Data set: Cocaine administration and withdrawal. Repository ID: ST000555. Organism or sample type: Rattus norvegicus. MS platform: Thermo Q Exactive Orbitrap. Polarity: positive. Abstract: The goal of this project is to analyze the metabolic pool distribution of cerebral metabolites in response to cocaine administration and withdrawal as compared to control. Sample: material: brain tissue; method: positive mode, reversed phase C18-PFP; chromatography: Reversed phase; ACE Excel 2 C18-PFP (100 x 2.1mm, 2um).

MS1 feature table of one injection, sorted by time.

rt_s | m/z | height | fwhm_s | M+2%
351 | 387.4 | 5.8e4 | 4 | -
351 | 368.5 | 5.7e4 | 2 | -
351 | 593.5 | 5.7e4 | 6 | -
351 | 390.5 | 5.1e4 | 3 | -
351 | 623.2 | 4.2e4 | 4 | -
351 | 971.6 | 3.8e4 | 2 | -
351 | 615.6 | 3.8e4 | 6 | -
351 | 492.3 | 3.5e4 | 5 | -
351 | 831.2 | 3.3e4 | 1 | -
351 | 617.6 | 3.3e4 | 4 | -
351 | 282.4 | 3.2e4 | 4 | -
351 | 783.0 | 3.2e4 | 4 | -
351 | 680.4 | 3.1e4 | 7 | -
351 | 179.4 | 3.0e4 | 8 | -
351 | 770.8 | 2.8e4 | 3 | -
351 | 491.5 | 2.6e4 | 6 | -
351 | 876.5 | 2.6e4 | 6 | -
352 | 737.9 | 8.4e4 | 3 | -
352 | 282.8 | 4.8e4 | 5 | -
352 | 750.7 | 4.0e4 | 4 | -
352 | 430.1 | 2.8e4 | 8 | -
354 | 288.3 | 4.7e4 | 7 | -
354 | 196.1 | 2.9e4 | 9 | -
355 | 882.5 | 4.2e4 | 4 | -
355 | 528.4 | 8.4e4 | 4 | -
355 | 453.2 | 6.5e4 | 4 | -
355 | 468.0 | 3.3e4 | 2 | -
355 | 398.2 | 3.0e4 | 9 | -
356 | 409.4 | 1.1e5 | 5 | -
356 | 932.0 | 3.3e4 | 2 | -
356 | 485.1 | 3.3e4 | 4 | -
356 | 702.8 | 3.3e4 | 4 | -
356 | 820.5 | 3.1e4 | 3 | -
356 | 798.4 | 3.1e4 | 4 | -
356 | 864.9 | 2.9e4 | 11 | -
356 | 888.6 | 2.6e4 | 4 | -
356 | 802.0 | 1.1e5 | 4 | -
356 | 185.2 | 1.1e5 | 5 | -
356 | 496.0 | 8.3e4 | 3 | -
356 | 818.7 | 7.5e4 | 2 | -
356 | 440.1 | 6.9e4 | 5 | -
356 | 153.2 | 6.2e4 | 4 | -
356 | 413.9 | 6.0e4 | 2 | -
356 | 915.1 | 4.0e4 | 2 | -
356 | 430.2 | 4.0e4 | 2 | -
356 | 459.3 | 3.7e4 | 4 | -
356 | 800.6 | 3.2e4 | 4 | -
356 | 944.5 | 3.0e4 | 4 | -
356 | 863.5 | 2.6e4 | 2 | -
356 | 902.7 | 2.6e4 | 4 | -
357 | 611.6 | 8.9e4 | 3 | -
357 | 801.6 | 8.4e4 | 2 | -
357 | 728.3 | 7.0e4 | 4 | -
357 | 827.9 | 4.2e4 | 4 | -
357 | 510.4 | 4.0e4 | 6 | -
357 | 879.2 | 2.9e4 | 2 | -
357 | 948.3 | 2.9e4 | 2 | -
357 | 681.8 | 2.8e4 | 3 | -
357 | 830.0 | 2.7e4 | 10 | -
357 | 795.3 | 2.7e4 | 3 | -
357 | 797.0 | 2.6e4 | 5 | -
357 | 825.8 | 8.9e4 | 3 | -
357 | 625.0 | 7.9e4 | 3 | -
357 | 265.0 | 7.4e4 | 4 | -
357 | 440.4 | 6.1e4 | 3 | -
357 | 408.4 | 5.1e4 | 2 | -
357 | 729.2 | 2.8e4 | 5 | -
358 | 624.0 | 1.1e5 | 3 | -
358 | 438.7 | 1.1e5 | 4 | -
358 | 495.4 | 9.5e4 | 3 | -
358 | 439.6 | 8.4e4 | 4 | -
358 | 891.1 | 5.3e4 | 3 | -
358 | 674.3 | 4.1e4 | 3 | -
358 | 530.5 | 4.0e4 | 4 | -
358 | 681.0 | 3.9e4 | 3 | -
358 | 496.9 | 3.7e4 | 3 | -
358 | 529.3 | 3.6e4 | 6 | -
358 | 483.3 | 3.6e4 | 4 | -
358 | 882.2 | 3.1e4 | 6 | -
358 | 943.6 | 3.0e4 | 5 | -
358 | 484.4 | 2.9e4 | 3 | -
358 | 623.1 | 1.1e5 | 3 | -
358 | 427.3 | 5.2e4 | 1 | -
358 | 507.3 | 6.4e4 | 4 | -
358 | 426.2 | 6.1e4 | 8 | -
358 | 505.2 | 5.8e4 | 3 | -
358 | 288.4 | 5.6e4 | 2 | -
358 | 506.4 | 3.2e4 | 3 | -
359 | 503.2 | 1.1e5 | 3 | -
359 | 428.2 | 3.0e4 | 3 | -
359 | 532.6 | 3.0e4 | 2 | -
359 | 688.4 | 2.7e4 | 3 | -
359 | 690.8 | 2.6e4 | 5 | -
360 | 522.3 | 4.2e4 | 9 | -
360 | 691.8 | 3.3e4 | 3 | -
360 | 426.9 | 3.8e4 | 3 | -
360 | 316.7 | 3.5e4 | 5 | -
360 | 534.3 | 3.1e4 | 8 | -
360 | 319.0 | 2.7e4 | 3 | -
361 | 203.0 | 8.3e4 | 5 | -
